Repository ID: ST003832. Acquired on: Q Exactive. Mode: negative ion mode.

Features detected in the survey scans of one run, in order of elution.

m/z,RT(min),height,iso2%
472.809,19.09,3.4e5,13
538.780,19.09,2.1e5,15
644.748,19.09,1.6e5,14
424.830,19.09,1.1e5,-
383.857,19.09,7.3e4,-
477.812,19.09,4.6e4,-
611.763,19.09,4.2e4,-
660.721,19.10,1.2e5,22
872.654,19.10,9.2e4,-
766.689,19.10,9.2e4,-
652.735,19.10,6.3e4,-
599.751,19.10,6.2e4,-
672.731,19.10,6.0e4,-
725.714,19.10,5.9e4,-
342.884,19.10,4.7e4,-
591.764,19.10,4.6e4,-
680.720,19.10,4.6e4,-
432.817,19.12,6.0e5,13
594.748,19.12,8.3e4,-
180.933,19.12,1.3e5,-
220.945,19.12,9.8e4,-
782.662,19.12,8.1e4,-
371.848,19.12,7.9e4,-
888.628,19.12,6.6e4,-
554.756,19.14,1.8e5,20
440.804,19.14,6.7e4,-
532.773,19.14,4.5e4,-
448.791,19.15,4.2e5,-
488.783,19.15,2.4e5,24
570.730,19.15,1.4e5,-
676.698,19.15,1.1e5,22
610.725,19.15,8.2e4,-
798.637,19.15,5.4e4,-
684.684,19.15,4.9e4,-
635.723,19.15,4.4e4,-
692.672,19.17,5.8e4,39
504.757,19.18,1.6e5,-
184.930,19.18,1.4e5,-
200.942,19.18,8.9e4,-
156.952,19.18,4.7e4,-
626.698,19.18,4.5e4,-
382.819,19.20,5.3e5,-
450.789,19.20,7.9e4,-
161.958,19.20,2.8e5,-
708.645,19.20,6.7e4,-
98.949,19.20,6.2e4,-
506.755,19.20,6.1e4,-
302.891,19.20,5.9e4,-
548.746,19.20,5.7e4,-
522.729,19.20,5.7e4,-
814.610,19.20,4.3e4,-
464.765,19.22,3.9e5,32
384.817,19.22,1.1e5,-
586.704,19.22,1.1e5,34
180.952,19.23,1.2e5,-
304.870,19.23,8.7e4,-
564.722,19.23,8.2e4,-
442.783,19.23,6.4e4,-
846.560,19.23,5.3e4,-
830.583,19.23,5.2e4,-
398.793,19.25,5.4e5,28
520.731,19.25,1.2e5,-
221.891,19.25,1.3e5,-
322.842,19.25,6.7e4,-
277.858,19.25,5.4e4,-
236.919,19.25,4.8e4,-
604.676,19.25,4.6e4,-
220.876,19.25,4.2e4,-
724.618,19.28,5.5e4,-
702.637,19.28,4.4e4,-
740.591,19.28,4.3e4,-
602.677,19.30,1.1e5,-
318.865,19.30,5.1e4,-
278.852,19.30,4.5e5,8
480.738,19.30,3.8e5,35
360.798,19.30,3.2e5,-
320.844,19.30,3.2e5,-
119.002,19.30,2.3e5,-
162.948,19.30,2.2e5,-
298.862,19.30,1.4e5,-
416.765,19.30,1.4e5,-
458.757,19.30,1.3e5,-
420.801,19.30,1.3e5,-
536.704,19.30,1.1e5,-
580.696,19.30,1.1e5,45
240.858,19.30,9.9e4,-
98.949,19.30,9.4e4,-
117.963,19.30,9.2e4,-
282.888,19.30,6.0e4,-
183.935,19.30,5.9e4,-
620.652,19.30,5.9e4,-
116.926,19.30,5.1e4,-
196.907,19.30,5.1e4,-
97.984,19.33,1.7e5,-
196.926,19.33,7.1e4,-
210.882,19.33,6.8e4,-
116.964,19.33,5.7e4,-
116.956,19.33,5.4e4,-
718.610,19.33,4.9e4,-
618.654,19.35,1.0e5,-
414.767,19.35,4.1e5,-
596.670,19.35,9.6e4,-
438.773,19.35,6.8e4,-
199.909,19.35,5.4e4,-
359.804,19.37,4.2e4,-
188.940,19.38,6.0e5,-
135.030,19.38,5.8e5,-
366.845,19.38,5.1e5,-
448.790,19.38,3.6e5,-
384.817,19.38,1.2e5,-
570.730,19.38,1.0e5,-
246.904,19.38,9.7e4,-
190.036,19.38,7.0e4,-
450.788,19.38,6.0e4,-
220.945,19.38,4.8e4,-
374.774,19.41,5.9e5,34
336.818,19.41,5.5e5,-
200.904,19.41,3.3e5,-
294.826,19.41,3.2e5,-
496.712,19.41,3.2e5,40
156.914,19.41,2.6e5,-
74.968,19.41,2.0e5,-
141.974,19.41,1.9e5,-
177.932,19.41,1.7e5,-
338.816,19.41,1.4e5,-
237.865,19.41,1.4e5,-
474.731,19.41,9.8e4,-
114.980,19.41,6.7e4,-
216.916,19.41,6.5e4,-
116.955,19.41,5.9e4,-
116.963,19.41,5.7e4,-
96.989,19.41,4.9e4,-
476.729,19.41,4.9e4,-
612.646,19.41,4.8e4,-
430.741,19.43,1.8e5,-
432.739,19.43,7.9e4,-
552.678,19.43,6.5e4,-
436.775,19.43,1.9e5,-
260.906,19.43,1.1e5,-
118.964,19.43,7.5e4,-
636.626,19.43,5.1e4,-
756.568,19.43,4.6e4,-
161.953,19.46,6.3e4,-
512.686,19.48,1.3e5,59
634.627,19.48,7.9e4,-
158.970,19.48,4.4e4,-
598.668,19.53,4.9e4,-
162.960,19.74,2.4e5,-
310.878,19.74,1.1e5,-
188.940,19.74,1.1e5,-
228.932,19.74,9.1e4,-
586.704,19.74,5.3e4,-
350.871,19.76,5.8e4,-
99.009,19.77,2.9e5,-
432.817,19.79,7.8e4,-
228.932,19.97,2.5e5,-
416.843,19.97,1.6e5,-
334.897,19.97,9.5e4,-
456.835,19.97,6.1e4,-
538.781,19.97,5.7e4,-
